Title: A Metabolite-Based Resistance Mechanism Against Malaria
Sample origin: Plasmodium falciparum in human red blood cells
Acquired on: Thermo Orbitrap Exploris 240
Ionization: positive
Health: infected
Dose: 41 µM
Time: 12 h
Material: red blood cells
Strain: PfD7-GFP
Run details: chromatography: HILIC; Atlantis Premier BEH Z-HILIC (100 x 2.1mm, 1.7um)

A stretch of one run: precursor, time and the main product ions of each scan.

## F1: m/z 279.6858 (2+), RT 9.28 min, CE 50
# > 50 %
279.6860
# 15–50 %
84.0809, 120.0808, 183.1491, 206.1516, 306.2193
# 4–15 %
70.0651, 86.7344, 96.3554, 98.0785, 138.0915, 240.1729

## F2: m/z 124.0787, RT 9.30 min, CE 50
# > 50 %
59.0596, 77.0702
# 15–50 %
83.0601

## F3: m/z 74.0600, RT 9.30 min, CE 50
# > 50 %
46.0651
# 4–15 %
74.0601

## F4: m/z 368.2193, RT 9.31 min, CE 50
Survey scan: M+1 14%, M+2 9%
# > 50 %
50.1001, 54.3566, 59.1112, 59.3369, 60.5834, 94.6947, 98.9001, 210.8380, 296.8350

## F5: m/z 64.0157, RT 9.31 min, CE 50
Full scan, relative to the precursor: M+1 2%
# > 50 %
61.0522

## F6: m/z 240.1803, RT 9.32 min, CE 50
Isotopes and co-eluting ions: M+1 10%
# > 50 %
81.0920, 94.0867, 127.3636, 238.0015

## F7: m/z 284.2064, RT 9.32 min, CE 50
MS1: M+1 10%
# > 50 %
52.1629, 81.7982, 128.7580, 131.8938, 187.3426

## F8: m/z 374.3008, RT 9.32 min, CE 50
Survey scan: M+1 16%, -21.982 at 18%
# > 50 %
61.7680, 62.0047, 83.2555, 85.4033

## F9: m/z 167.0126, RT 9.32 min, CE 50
# > 50 %
84.9600, 139.1232
# 15–50 %
67.0555, 101.0343

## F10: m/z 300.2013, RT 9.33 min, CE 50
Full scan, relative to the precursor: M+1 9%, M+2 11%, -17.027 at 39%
# > 50 %
61.9395, 109.8879, 175.9854, 245.2770

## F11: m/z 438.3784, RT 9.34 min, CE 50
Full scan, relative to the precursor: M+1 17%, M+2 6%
# > 50 %
53.5829, 54.3608, 67.3511, 401.4889

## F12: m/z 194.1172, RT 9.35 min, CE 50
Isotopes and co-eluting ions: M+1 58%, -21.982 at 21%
# > 50 %
135.0441, 194.1175
# 15–50 %
58.0651, 107.0495
# 4–15 %
107.0409

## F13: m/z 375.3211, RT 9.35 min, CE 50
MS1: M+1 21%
# > 50 %
65.4075, 67.8170, 72.9363, 228.8838

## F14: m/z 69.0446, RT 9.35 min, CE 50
# > 50 %
69.0447
# 4–15 %
42.3558

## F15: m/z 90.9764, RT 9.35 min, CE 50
# > 50 %
50.0763, 69.0403, 79.6847

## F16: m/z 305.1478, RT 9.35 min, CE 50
# > 50 %
91.0542
# 15–50 %
58.0652, 92.0578, 213.2410

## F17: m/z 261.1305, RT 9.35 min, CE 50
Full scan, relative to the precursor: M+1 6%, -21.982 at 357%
# > 50 %
51.7806, 63.9547, 107.7569, 261.1328
# 15–50 %
79.9876, 117.4975, 120.7714, 138.4919

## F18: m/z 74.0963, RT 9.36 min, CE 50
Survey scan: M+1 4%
# > 50 %
74.0964
# 4–15 %
46.0650

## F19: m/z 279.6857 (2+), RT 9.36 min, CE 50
# > 50 %
206.1525, 279.6859
# 15–50 %
70.0652, 84.0807, 120.0807, 183.1489, 306.2181
# 4–15 %
60.0809, 67.0543, 138.0920, 153.6127, 195.1493, 206.6537, 240.1705

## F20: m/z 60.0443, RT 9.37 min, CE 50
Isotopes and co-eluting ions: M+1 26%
# > 50 %
60.0443
# 15–50 %
43.0178
# ≤ 4 %
42.0338, 46.5144, 57.0531

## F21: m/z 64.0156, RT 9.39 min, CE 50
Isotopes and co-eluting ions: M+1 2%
# > 50 %
40.5213, 45.9128, 56.0982

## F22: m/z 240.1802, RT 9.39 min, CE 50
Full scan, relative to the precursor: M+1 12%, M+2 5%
# > 50 %
63.1163, 124.9787, 132.6645, 133.1891, 152.1149

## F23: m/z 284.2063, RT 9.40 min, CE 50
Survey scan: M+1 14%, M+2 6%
# > 50 %
52.0364, 79.0590, 90.7623, 123.6543, 224.2223, 246.3301

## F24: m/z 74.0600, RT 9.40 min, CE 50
# > 50 %
46.0651

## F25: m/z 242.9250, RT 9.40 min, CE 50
# > 50 %
65.7353, 70.3208, 88.2332, 95.9206, 131.4757, 137.8567, 142.2110, 228.6238

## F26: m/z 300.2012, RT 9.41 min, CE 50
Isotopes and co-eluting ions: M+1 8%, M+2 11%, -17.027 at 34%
# > 50 %
54.3119, 74.8311, 147.9343, 257.9637, 262.8565

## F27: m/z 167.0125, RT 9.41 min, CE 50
# > 50 %
53.0613, 84.9596, 89.8948

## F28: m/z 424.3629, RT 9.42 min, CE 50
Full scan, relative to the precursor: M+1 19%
# > 50 %
79.9840, 133.0466, 152.9967, 220.1063

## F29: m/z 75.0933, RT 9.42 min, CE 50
# > 50 %
46.0650, 47.0684
# 15–50 %
58.2443, 72.2342

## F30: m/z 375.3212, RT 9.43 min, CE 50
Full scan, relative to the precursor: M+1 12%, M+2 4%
# > 50 %
50.8552, 51.8363, 62.2469, 74.1898, 94.7236, 138.7227, 145.4673, 219.9327, 301.8812

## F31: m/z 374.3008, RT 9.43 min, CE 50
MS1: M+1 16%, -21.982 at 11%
# > 50 %
71.4911, 75.7240, 77.6503, 166.4308

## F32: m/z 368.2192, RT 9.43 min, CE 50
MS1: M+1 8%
# > 50 %
99.4574, 138.2757, 310.5038

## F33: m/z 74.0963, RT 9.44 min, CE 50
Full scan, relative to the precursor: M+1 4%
# > 50 %
74.0964
# 4–15 %
46.0651

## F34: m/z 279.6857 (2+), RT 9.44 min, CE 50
# > 50 %
206.1519, 279.6861
# 15–50 %
70.0651, 84.0807, 120.0807, 183.1488, 306.2186
# 4–15 %
60.0807, 67.0540, 128.1071, 138.0914, 195.1489, 206.6533, 240.1699

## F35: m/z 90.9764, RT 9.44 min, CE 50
# > 50 %
40.9434, 41.9086, 42.0697, 44.9444, 46.0256, 46.9259, 56.0769, 65.0732, 66.9485, 66.9757, 79.0482

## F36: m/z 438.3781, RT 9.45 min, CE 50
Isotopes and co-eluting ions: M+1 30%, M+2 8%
# > 50 %
96.3673, 130.0481, 147.8060, 258.3930

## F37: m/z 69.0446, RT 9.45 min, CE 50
# > 50 %
69.0447
# 4–15 %
45.8467, 52.1115

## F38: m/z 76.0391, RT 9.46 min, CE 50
# > 50 %
66.8400

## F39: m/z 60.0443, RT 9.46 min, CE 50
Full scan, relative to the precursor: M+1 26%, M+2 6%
# > 50 %
60.0443
# 15–50 %
43.0178
# ≤ 4 %
42.0338

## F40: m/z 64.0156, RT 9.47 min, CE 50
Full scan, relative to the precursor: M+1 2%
# > 50 %
49.4738

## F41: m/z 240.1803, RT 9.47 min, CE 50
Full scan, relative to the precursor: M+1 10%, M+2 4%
# > 50 %
53.5663, 74.7404, 84.8427, 90.6111, 113.5815, 210.2944

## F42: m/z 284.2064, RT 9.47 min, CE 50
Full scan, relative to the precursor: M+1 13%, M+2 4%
# > 50 %
60.4539, 86.7201, 87.8753, 94.9699, 115.0392

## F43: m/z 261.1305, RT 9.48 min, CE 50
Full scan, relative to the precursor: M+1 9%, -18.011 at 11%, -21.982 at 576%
# > 50 %
85.1470, 261.1323

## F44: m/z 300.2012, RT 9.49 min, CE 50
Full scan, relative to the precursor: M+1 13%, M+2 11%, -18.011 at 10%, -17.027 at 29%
# > 50 %
72.0064, 74.2602, 89.0594, 106.5533, 110.8307, 113.4888, 242.5846

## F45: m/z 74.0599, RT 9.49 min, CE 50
# > 50 %
46.0651
# 4–15 %
74.0601

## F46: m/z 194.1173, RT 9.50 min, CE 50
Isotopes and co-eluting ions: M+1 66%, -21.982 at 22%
# > 50 %
135.0440, 194.1178
# 15–50 %
58.0650, 107.0493
# 4–15 %
82.9808

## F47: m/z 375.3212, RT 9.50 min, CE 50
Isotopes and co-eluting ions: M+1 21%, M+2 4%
# > 50 %
50.5655, 54.9412, 56.4697, 348.0076

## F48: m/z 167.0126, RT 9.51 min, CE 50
# > 50 %
84.9597
# 15–50 %
40.1657, 45.8598, 86.1271, 104.9451, 107.5704, 120.6519, 145.6592

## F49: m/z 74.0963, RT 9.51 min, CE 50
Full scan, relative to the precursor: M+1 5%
# > 50 %
74.0964
# 4–15 %
46.0651

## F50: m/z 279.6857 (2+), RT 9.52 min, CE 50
# > 50 %
206.1521, 279.6859
# 15–50 %
70.0651, 84.0807, 120.0806, 183.1491, 306.2169
# 4–15 %
60.0807, 67.0543, 128.1071, 138.0909, 195.1487, 206.6524, 240.1705

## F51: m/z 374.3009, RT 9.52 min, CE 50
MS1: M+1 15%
# > 50 %
52.4145, 84.8606, 160.6206, 242.5651

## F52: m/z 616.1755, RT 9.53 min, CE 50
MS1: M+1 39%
# > 50 %
497.1415, 498.1497, 557.1625, 616.1769
# 4–15 %
288.8414

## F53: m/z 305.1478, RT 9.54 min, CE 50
# > 50 %
91.0541, 92.0578
# 15–50 %
58.0651, 213.2413

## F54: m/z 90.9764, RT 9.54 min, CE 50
# > 50 %
49.3060, 60.5929, 75.5400, 78.2742, 80.8448

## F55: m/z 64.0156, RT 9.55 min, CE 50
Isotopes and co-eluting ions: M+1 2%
# > 50 %
40.5754, 42.5947, 44.5672, 55.3008

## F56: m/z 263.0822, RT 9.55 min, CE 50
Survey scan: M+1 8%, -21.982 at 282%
# > 50 %
263.0843
# 15–50 %
171.1848
# 4–15 %
82.7843, 94.2515, 150.6970, 208.4436

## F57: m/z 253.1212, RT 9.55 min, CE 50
# > 50 %
253.1215
# 15–50 %
74.4023, 185.0225, 211.3385

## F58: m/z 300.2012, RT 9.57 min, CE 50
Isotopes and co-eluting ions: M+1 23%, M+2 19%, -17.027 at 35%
# > 50 %
51.1383, 51.6023, 104.0286, 171.8517, 248.3295, 253.8351

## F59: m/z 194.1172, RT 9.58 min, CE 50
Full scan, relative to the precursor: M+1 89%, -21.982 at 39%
# > 50 %
135.0439, 194.1164
# 15–50 %
58.0652, 107.0490
# 4–15 %
47.0083

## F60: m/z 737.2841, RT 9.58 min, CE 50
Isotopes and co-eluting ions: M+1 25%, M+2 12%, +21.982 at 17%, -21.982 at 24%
# > 50 %
261.0877
# 4–15 %
157.1333

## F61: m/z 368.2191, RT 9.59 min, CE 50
# > 50 %
51.5169, 61.6138, 70.5131, 118.3858, 120.5833, 223.0433, 356.5609

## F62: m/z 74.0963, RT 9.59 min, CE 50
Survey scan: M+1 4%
# > 50 %
74.0964
# 4–15 %
46.0651

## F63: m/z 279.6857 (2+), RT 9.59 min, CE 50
# > 50 %
206.1518, 279.6854
# 15–50 %
84.0808, 120.0812, 183.1486, 306.2164
# 4–15 %
60.0806, 70.0651, 79.7492, 86.0993, 171.9861, 195.1495, 240.1693, 298.9448

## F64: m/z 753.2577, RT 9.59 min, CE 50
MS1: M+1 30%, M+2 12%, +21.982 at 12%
# > 50 %
277.0609
# 4–15 %
515.1512
# ≤ 4 %
295.0636

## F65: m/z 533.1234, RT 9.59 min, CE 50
# > 50 %
295.0254
# 4–15 %
293.0097, 336.0528, 533.1242
# ≤ 4 %
264.9786

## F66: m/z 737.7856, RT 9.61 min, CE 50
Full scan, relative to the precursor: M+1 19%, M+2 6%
# > 50 %
261.0878
# 4–15 %
157.1333, 262.0907

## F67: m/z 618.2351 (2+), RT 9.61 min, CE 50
# > 50 %
261.0886
# 15–50 %
134.9760, 151.2067, 156.0116, 223.1389, 366.0763, 904.7160

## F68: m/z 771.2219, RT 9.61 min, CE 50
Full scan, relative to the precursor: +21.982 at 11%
# > 50 %
296.0236
# 15–50 %
295.0256, 534.1222
# 4–15 %
337.0506
# ≤ 4 %
294.0085

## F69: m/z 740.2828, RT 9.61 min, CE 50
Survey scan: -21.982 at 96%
# > 50 %
261.0878, 262.0911, 263.0849
# 15–50 %
264.0884
# ≤ 4 %
325.0993, 342.3394, 487.9786

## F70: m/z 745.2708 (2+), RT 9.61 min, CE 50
# > 50 %
261.0875, 277.0613
# 15–50 %
729.4124, 956.7155
# 4–15 %
193.8804

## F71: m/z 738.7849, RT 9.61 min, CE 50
# > 50 %
261.0877
# 15–50 %
262.0908, 263.0842
# 4–15 %
157.1333

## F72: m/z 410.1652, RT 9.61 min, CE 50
# > 50 %
239.1062
# 15–50 %
77.0277, 131.1180, 172.0680
# 4–15 %
196.1916, 287.8427

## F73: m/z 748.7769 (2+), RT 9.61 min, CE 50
# > 50 %
261.0882, 283.0695
# 15–50 %
167.3038, 273.8341, 362.1780, 405.0609, 480.9355

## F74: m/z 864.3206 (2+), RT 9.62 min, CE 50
# > 50 %
261.0881, 277.0622
# 4–15 %
170.9501, 205.5134, 382.0204, 434.8062, 499.1869, 707.0938, 874.6346, 957.7377, 1020.6228, 1691.8142

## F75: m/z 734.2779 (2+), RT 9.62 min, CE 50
# > 50 %
239.1061, 277.0528, 515.1486
# 4–15 %
159.2705, 178.5351, 180.9470, 228.4365, 295.0641, 318.0794, 427.4339, 451.3494, 455.8116, 830.4611, 946.0179

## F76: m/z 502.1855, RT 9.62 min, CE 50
# > 50 %
247.0917
# 15–50 %
239.1058
# 4–15 %
114.0726, 221.0959, 263.0846, 265.1030
# ≤ 4 %
121.1227

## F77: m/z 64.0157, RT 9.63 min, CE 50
# > 50 %
40.6215, 42.4038, 43.1901, 46.6701, 49.1328

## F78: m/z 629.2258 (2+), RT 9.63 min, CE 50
# > 50 %
213.8711, 220.6555

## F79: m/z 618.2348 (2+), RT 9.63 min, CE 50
# > 50 %
139.1353, 228.4076, 261.0876, 648.9305, 785.4560

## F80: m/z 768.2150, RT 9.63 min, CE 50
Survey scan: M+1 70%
# > 50 %
262.0071, 292.0278, 293.0257, 530.1198
# 15–50 %
84.0813, 157.1339, 248.0100, 251.9857, 422.1694, 500.1096, 571.1294

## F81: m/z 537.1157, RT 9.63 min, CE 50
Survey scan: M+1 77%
# > 50 %
299.0169
# 15–50 %
297.0235
# 4–15 %
120.1490, 159.0873, 268.9764, 296.0253, 298.0222, 430.4791, 513.7168

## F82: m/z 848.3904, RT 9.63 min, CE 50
# > 50 %
119.6287, 169.4419, 201.7558, 228.4311, 249.9887

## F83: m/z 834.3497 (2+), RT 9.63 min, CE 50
# > 50 %
239.1064
# 4–15 %
163.1723, 182.1711, 234.1876, 240.1098, 276.5331, 483.8737, 1198.5603, 1246.2587

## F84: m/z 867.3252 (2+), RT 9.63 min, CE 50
# > 50 %
154.4874, 175.1794, 217.5033, 231.2640, 261.0866, 455.1216, 507.9930, 796.7387, 1334.5015

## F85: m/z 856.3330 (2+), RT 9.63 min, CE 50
# > 50 %
261.0877
# 15–50 %
162.2680, 164.4230, 239.1057, 730.6056, 1211.7729

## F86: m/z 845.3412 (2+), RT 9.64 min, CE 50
# > 50 %
239.1061, 261.0878
# 4–15 %
223.9579, 355.1900, 499.1842, 582.8764

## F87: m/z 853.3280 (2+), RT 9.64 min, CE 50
# > 50 %
239.1063, 277.0612
# 4–15 %
211.3142, 284.3969, 350.7810, 515.1492, 666.7545, 850.5853, 1172.2698

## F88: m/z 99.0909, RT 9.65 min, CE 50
# > 50 %
59.9989, 91.3164, 94.1985, 99.0919

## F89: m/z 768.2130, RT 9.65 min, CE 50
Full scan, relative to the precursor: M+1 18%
# > 50 %
293.0253, 531.1214
# 15–50 %
85.4554, 94.1850, 99.4602, 152.7544, 228.4170, 228.4439, 435.5862, 531.4215

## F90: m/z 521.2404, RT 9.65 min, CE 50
# > 50 %
283.0705
# 15–50 %
214.8281, 260.2324, 276.8804, 517.0596

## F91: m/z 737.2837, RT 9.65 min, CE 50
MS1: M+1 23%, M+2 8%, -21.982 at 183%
# > 50 %
261.0878
# ≤ 4 %
157.1334
